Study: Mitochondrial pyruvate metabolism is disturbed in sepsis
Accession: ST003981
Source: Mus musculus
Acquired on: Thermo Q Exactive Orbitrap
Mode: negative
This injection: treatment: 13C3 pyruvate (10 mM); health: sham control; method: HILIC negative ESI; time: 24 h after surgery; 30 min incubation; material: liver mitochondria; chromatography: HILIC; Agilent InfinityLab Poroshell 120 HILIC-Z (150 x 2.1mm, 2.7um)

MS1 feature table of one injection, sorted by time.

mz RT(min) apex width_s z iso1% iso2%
89.024 9.00 1.4e7 22 1 4 23
188.022 9.00 1.8e6 14 - - -
94.039 9.00 8.5e5 14 - - -
174.037 9.01 9.4e6 15 - - -
207.057 9.01 5.7e6 10 - - -
204.047 9.01 1.2e6 10 - - -
171.027 9.01 1.1e6 33 - - -
190.032 9.01 5.6e5 16 - - -
160.022 9.01 5.3e5 13 - - -
203.082 9.02 2.4e6 16 - - -
138.074 9.02 2.2e6 12 - - -
202.032 9.02 1.9e6 15 - - -
218.063 9.02 1.5e6 14 - - -
138.077 9.02 5.8e5 13 - - -
221.083 9.02 4.9e5 14 - - -
177.012 9.03 1.2e6 15 - - -
116.035 9.03 7.2e5 70 - - -
256.040 9.05 7.4e5 14 - - -
129.038 9.06 5.9e5 14 - - -
144.045 9.08 4.5e5 23 - - -
128.035 9.09 1.0e7 16 - - -
245.113 9.10 4.0e6 18 - - -
92.036 9.10 6.0e5 6 - - -
402.132 9.14 5.0e5 57 - - -
115.921 9.16 1.5e7 18 - - -
105.046 9.17 9.7e5 3 - - -
99.009 9.19 1.6e6 4 - - -
264.108 9.20 1.1e7 15 - - -
229.011 9.21 6.9e6 17 1 6 -
158.046 9.21 6.2e5 65 - - -
188.092 9.22 1.4e6 68 - - -
183.027 9.22 4.6e5 44 - - -
236.970 9.23 8.0e6 40 - - -
105.047 9.23 2.3e6 3 - - -
286.089 9.23 1.3e6 15 - - -
141.018 9.23 5.6e5 9 - - -
265.111 9.23 1.1e6 15 - - -
155.002 9.25 1.2e7 50 - - -
223.019 9.26 1.9e6 52 - - -
249.054 9.26 1.3e6 16 - - -
